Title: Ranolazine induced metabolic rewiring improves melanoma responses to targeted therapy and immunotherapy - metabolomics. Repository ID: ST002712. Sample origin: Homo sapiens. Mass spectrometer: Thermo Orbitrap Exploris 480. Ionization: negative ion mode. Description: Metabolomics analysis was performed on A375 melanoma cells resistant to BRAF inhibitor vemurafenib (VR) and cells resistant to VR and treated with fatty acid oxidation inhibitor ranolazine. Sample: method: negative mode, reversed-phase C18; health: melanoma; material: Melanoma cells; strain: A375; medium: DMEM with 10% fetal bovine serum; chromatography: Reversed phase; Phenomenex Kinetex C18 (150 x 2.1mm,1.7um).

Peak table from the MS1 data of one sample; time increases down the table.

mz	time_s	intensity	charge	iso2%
349.205	166	6.5e4	-	-
103.040	166	9.0e4	-	-
369.301	166	8.2e4	-	-
135.895	166	4.1e5	-	-
297.244	166	3.9e5	1	-
457.317	166	2.0e5	-	-
132.900	166	2.0e5	-	-
419.328	166	1.1e5	-	-
207.106	166	9.0e4	-	-
727.610	166	7.9e4	1	-
143.035	166	7.3e4	-	-
570.331	166	6.3e4	-	-
85.029	166	6.1e4	-	-
160.911	166	6.0e4	-	-
774.537	166	5.7e4	-	-
452.295	166	5.1e4	-	-
287.994	166	5.1e4	-	-
583.494	167	3.2e5	1	-
705.471	167	1.2e5	-	-
653.459	167	1.0e5	-	-
375.259	167	9.9e4	-	-
287.114	167	8.0e4	-	-
101.062	167	7.3e4	-	-
98.025	167	6.3e4	-	-
84.009	167	6.2e4	-	-
527.253	167	6.0e4	-	-
101.173	167	5.4e4	-	-
585.360	167	5.3e4	-	-
589.336	167	2.4e5	1	-
231.087	167	9.0e4	-	-
430.216	167	6.8e4	-	-
528.310	167	6.2e4	-	-
822.649	167	5.9e4	-	-
93.819	167	5.3e4	-	-
513.355	167	5.2e4	-	-
641.573	167	5.1e4	-	-
97.323	167	7.9e4	-	-
378.283	167	6.1e4	-	-
127.040	167	6.0e4	-	-
345.155	167	4.9e4	-	-
373.279	167	7.7e4	-	-
229.108	167	7.6e4	-	-
144.923	167	7.1e4	-	-
586.513	167	5.8e4	-	-
221.121	168	2.2e5	-	-
214.859	168	1.4e5	-	-
133.992	168	6.4e4	-	-
138.020	168	5.9e4	-	-
597.352	168	5.8e4	-	-
299.044	168	5.1e4	-	-
848.538	168	6.7e5	-	-
569.329	168	1.1e5	-	-
175.080	168	7.4e4	-	-
521.397	168	7.4e4	-	-
538.387	168	6.4e4	-	-
395.275	168	4.6e5	1	-
678.553	168	1.5e5	-	-
411.348	168	1.1e5	-	-
468.136	168	1.1e5	-	-
446.170	168	5.8e4	-	-
94.171	168	5.2e4	-	-
609.528	168	4.4e5	1	-
822.522	168	2.8e5	-	-
140.986	168	1.5e5	-	-
419.151	168	1.1e5	-	-
821.647	168	9.8e4	-	-
347.220	168	8.2e4	-	-
126.965	168	7.8e4	-	-
255.088	168	7.2e4	-	-
381.260	168	6.9e4	-	-
405.312	168	6.7e4	-	-
680.550	168	6.2e4	-	-
512.290	168	5.7e4	-	-
275.054	169	2.6e5	-	-
610.513	169	1.8e5	-	-
171.048	169	8.7e4	-	-
313.239	169	8.4e4	-	-
149.995	169	8.2e4	-	-
218.852	169	6.4e4	-	-
99.009	169	5.7e4	-	-
369.259	169	5.0e4	-	-
654.462	169	4.9e4	-	-
113.024	169	4.9e4	-	-
98.395	169	1.3e5	-	-
337.205	169	1.2e5	-	-
92.928	169	8.2e4	-	-
349.275	169	8.1e4	-	-
538.377	169	5.3e4	-	-
221.082	169	4.9e4	-	-
157.052	169	6.3e5	-	-
821.519	169	5.4e5	-	-
159.067	169	3.8e5	-	-
145.051	169	2.0e5	-	-
173.083	169	1.4e5	-	-
142.020	169	6.7e4	-	-
160.911	169	6.1e4	-	-
481.302	169	5.0e4	-	-
571.513	170	6.8e5	1	-
587.339	170	6.1e5	1	-
677.550	170	3.0e5	-	-
415.307	170	2.7e5	-	-
391.262	170	2.0e5	-	-
401.291	170	1.9e5	-	-
679.547	170	1.5e5	-	-
615.360	170	1.5e5	-	-
160.938	170	1.4e5	-	-
443.259	170	1.4e5	-	-
715.610	170	1.3e5	-	-
843.539	170	1.2e5	-	-
599.526	170	9.8e4	-	-
457.226	170	9.7e4	-	-
355.264	170	9.2e4	-	-
313.078	170	8.0e4	-	-
97.328	170	7.0e4	-	-
850.544	170	6.1e4	-	-
732.490	170	5.5e4	-	-
243.160	170	5.0e4	-	-
89.024	170	3.4e5	-	-
309.205	170	7.9e4	-	-
323.220	170	7.6e4	-	-
93.819	170	6.0e4	-	-
299.099	170	2.1e5	-	-
257.140	170	8.1e4	-	-
327.254	170	7.4e4	-	-
533.352	171	6.7e5	1	-
372.276	171	6.6e5	1	-
585.510	171	6.1e5	1	-
557.479	171	5.6e5	1	-
365.231	171	3.8e5	-	-
609.510	171	3.4e5	-	-
93.819	171	3.2e5	-	-
617.482	171	2.6e5	1	-
390.278	171	2.5e5	-	-
785.670	171	2.3e5	1	-
365.234	171	2.2e5	-	-
641.573	171	2.1e5	-	-
392.265	171	1.9e5	-	-
91.312	171	1.7e5	-	-
671.547	171	1.2e5	-	-
97.574	171	1.1e5	-	-
152.002	171	1.1e5	-	-
633.510	171	9.4e4	-	-
471.333	171	8.9e4	-	-
126.965	171	8.8e4	-	-
655.534	171	4.5e5	1	-
803.662	171	3.8e5	1	-
449.258	171	2.8e5	-	-
701.503	171	2.7e5	-	-
487.401	171	1.2e5	-	-
533.334	171	1.1e5	-	-
701.540	171	1.0e5	-	-
198.932	171	6.8e4	-	-
97.323	171	5.7e5	-	-
73.283	171	5.3e5	-	-
473.385	171	5.2e5	1	-
203.082	171	3.5e5	-	-
845.618	171	3.0e5	1	-
627.521	171	3.0e5	1	-
771.510	171	1.8e5	-	-
611.330	171	1.8e5	-	-
168.034	171	1.6e5	-	-
583.494	171	1.5e5	-	-
551.362	171	1.4e5	-	-
94.070	171	9.3e4	-	-
299.259	172	6.5e5	1	-
870.558	172	1.2e5	-	-
369.250	172	3.4e5	-	-
834.522	172	1.9e5	-	-
763.609	172	1.3e5	-	-
246.113	172	1.1e5	-	-
873.550	172	4.4e5	1	-
843.539	172	1.4e5	-	-
215.092	172	1.3e5	-	-
266.151	172	9.5e4	-	-
427.200	172	5.6e5	-	-
221.390	172	4.4e5	-	-
194.049	172	3.8e5	-	-
614.545	172	2.8e5	-	-
145.963	172	2.5e5	-	-
869.555	172	2.5e5	-	-
849.541	172	2.5e5	-	-
221.640	172	2.3e5	-	-
91.312	172	1.8e5	-	-
731.487	172	1.8e5	-	-
732.491	172	1.5e5	-	-
795.518	173	4.7e5	1	-
431.201	173	4.1e5	-	-
256.997	173	2.0e5	-	-
98.729	173	1.7e5	-	-
221.386	173	1.4e5	-	-
203.087	173	1.4e5	-	-
157.087	173	1.3e5	-	-
288.073	173	2.0e5	-	-
227.402	173	6.0e5	-	-
428.204	173	1.7e5	-	-
126.905	173	1.1e5	-	-
265.148	174	6.1e5	1	-
770.506	174	5.3e5	-	-
773.534	174	4.6e5	1	-
199.007	174	2.3e5	-	-
757.503	174	1.5e5	-	-
149.995	174	9.4e4	-	-
160.937	174	1.7e5	-	-
313.165	174	1.4e5	-	-
743.487	174	1.1e5	-	-
159.942	174	9.5e4	-	-
194.906	174	3.3e5	-	-
98.393	174	2.2e5	-	-
165.019	174	2.2e5	-	-
100.934	174	1.6e5	-	-
137.987	174	1.4e5	-	-
135.971	174	1.1e5	-	-
200.986	174	9.4e4	-	-
144.923	174	8.4e4	-	-
180.034	174	6.0e5	-	-
885.477	174	3.5e5	-	-
99.926	174	2.4e5	-	-
154.966	174	2.3e5	-	-
293.179	174	1.7e5	-	-
341.197	174	1.1e5	-	-
309.174	174	1.1e5	-	-
137.892	174	7.6e4	-	-
312.172	175	4.0e5	-	-
138.971	175	1.7e5	-	-
68.996	175	1.6e5	-	-
248.080	175	1.5e5	-	-
368.254	175	1.1e5	-	-
196.028	175	1.7e5	-	-
967.553	175	1.6e5	-	-
171.103	175	1.3e5	-	-
299.149	175	6.8e4	-	-
267.233	175	4.4e5	1	-
94.981	175	2.4e5	-	-
121.030	175	1.6e5	-	-
953.538	175	1.5e5	-	-
152.002	175	1.5e5	-	-
327.180	175	1.2e5	-	-
143.071	175	1.0e5	-	-
103.040	175	6.5e4	-	-
597.510	175	1.8e5	-	-
365.231	175	1.7e5	-	-
80.917	175	1.0e5	-	-
468.136	175	8.5e4	-	-
651.461	175	8.0e4	-	-
279.127	176	9.9e4	-	-
160.937	176	9.2e4	-	-
403.140	176	6.6e4	-	-
239.060	176	6.5e4	-	-
597.527	176	5.9e4	-	-
217.854	176	3.9e5	-	-
116.926	176	3.8e5	-	-
821.535	176	2.9e5	1	-
135.945	176	1.9e5	-	-
122.976	176	1.8e5	-	-
688.581	176	9.2e4	-	-
214.859	176	1.7e5	-	-
129.056	176	1.6e5	-	-
381.338	176	1.1e5	-	-
424.274	176	1.0e5	-	-
353.200	176	5.9e4	-	-
273.098	176	5.8e4	-	-
455.211	177	3.0e5	1	-
392.265	177	2.9e5	-	-
377.299	177	2.3e5	-	-
297.244	177	7.3e4	-	-
185.118	177	5.7e4	-	-
857.519	177	9.2e4	-	-
161.046	177	8.7e4	-	-
207.106	177	8.3e4	-	-
471.263	177	8.1e4	-	-
84.009	177	6.0e4	-	-
405.313	177	5.8e4	-	-
253.217	177	4.9e4	-	-
393.259	177	4.3e5	1	-
468.290	177	1.1e5	-	-
375.309	177	9.1e4	-	-
611.329	177	7.6e4	-	-
469.283	177	6.7e4	-	-
392.317	177	6.6e4	-	-
165.041	177	5.4e4	-	-
521.387	178	7.1e4	-	-
243.124	178	5.7e4	-	-
343.267	178	1.1e5	-	-
97.328	178	7.5e4	-	-
99.009	178	7.2e4	-	-
379.262	178	6.6e4	-	-
390.278	178	6.6e4	-	-
373.279	178	6.9e4	-	-
181.018	178	4.8e4	-	-
305.249	178	4.4e5	1	-
533.352	178	2.9e5	1	-
389.326	178	2.2e5	-	-
143.108	178	7.2e4	-	-
670.300	178	7.0e4	-	-
580.360	178	6.8e4	-	-
227.401	179	5.1e5	-	-
311.296	179	4.2e5	1	-
701.594	179	3.0e5	-	-
431.200	179	2.9e5	-	-
470.261	179	2.2e5	-	-
101.286	179	2.1e5	-	-
419.151	179	2.0e5	-	-
569.329	179	1.9e5	-	-
399.252	179	1.7e5	-	-
365.231	179	1.5e5	-	-
641.573	179	1.5e5	1	-
407.266	179	1.4e5	-	-
97.323	179	1.4e5	-	-
196.028	179	1.3e5	-	-
378.294	179	1.2e5	-	-
535.413	179	1.2e5	-	-
793.396	179	1.0e5	-	-
101.397	179	9.3e4	-	-
149.995	179	8.7e4	-	-
521.397	179	8.4e4	-	-
277.184	179	8.3e4	-	-
618.485	179	6.5e4	-	-
393.286	179	6.4e4	-	-
389.237	179	6.2e4	-	-
777.556	179	5.8e4	-	-
612.385	179	5.7e4	-	-
199.098	179	5.4e4	-	-
160.943	179	5.1e4	-	-
457.226	179	4.6e5	1	-
819.412	179	2.7e5	1	-
661.542	179	1.8e5	1	-
529.120	179	1.7e5	-	-
375.260	179	1.4e5	-	-
661.559	179	1.3e5	-	-
785.670	179	1.1e5	1	-
126.965	179	1.0e5	-	-
449.258	179	8.2e4	-	-
367.270	179	7.5e4	-	-
91.004	179	6.0e4	-	-
594.376	179	1.4e5	-	-
201.077	179	8.9e4	-	-
80.055	179	8.3e4	-	-
172.958	179	7.8e4	-	-
897.550	179	7.6e4	-	-
551.363	179	7.2e4	-	-
112.955	179	6.4e4	-	-
311.175	179	6.1e4	-	-
299.149	179	5.9e4	-	-
160.911	179	5.6e4	-	-
366.222	179	5.1e4	-	-
79.943	180	2.2e5	-	-
365.231	180	1.3e5	-	-
722.496	180	1.0e5	-	-
442.266	180	9.8e4	-	-
158.912	180	8.2e4	-	-
106.041	180	4.0e5	-	-
227.398	180	3.8e5	-	-
759.509	180	6.9e4	-	-
509.348	180	5.3e4	-	-
731.436	180	4.9e4	-	-
95.728	180	7.7e4	-	-
102.957	181	1.2e5	-	-
171.139	181	8.9e4	-	-
257.103	181	5.8e4	-	-
279.164	181	5.6e4	-	-
417.156	181	5.0e4	-	-
341.270	181	2.3e5	-	-
297.244	181	6.3e4	-	-
222.125	181	5.3e4	-	-
65.015	181	5.2e5	-	-
441.263	181	2.6e5	-	-
68.014	181	1.2e5	-	-
468.282	181	1.1e5	-	-
99.020	181	1.0e5	-	-
166.994	181	9.8e4	-	-
513.355	181	8.7e4	-	-
84.009	181	6.9e4	-	-
515.282	181	6.1e4	-	-
329.288	182	1.6e5	-	-
392.317	182	6.8e4	-	-
107.923	182	5.8e4	-	-
229.108	182	5.7e4	-	-
681.480	182	5.1e4	-	-
95.728	182	1.9e5	-	-
248.080	182	1.3e5	-	-
201.957	182	1.1e5	-	-
95.840	182	9.1e4	-	-
404.328	182	8.4e4	-	-
425.185	182	7.6e4	-	-
276.054	182	5.7e4	-	-
593.373	182	2.9e5	-	-
377.299	182	2.3e5	-	-
579.357	182	1.7e5	1	-
535.402	182	1.1e5	-	-
337.311	182	9.3e4	-	-
93.001	182	8.3e4	-	-
129.976	182	6.0e4	-	-
375.308	182	7.1e4	-	-
259.119	182	5.6e4	-	-
167.002	182	5.5e4	-	-
669.401	183	4.9e5	1	12
741.331	183	2.7e5	1	-
864.560	183	1.9e5	-	-
661.368	183	1.6e5	1	-
961.475	183	6.6e4	-	-
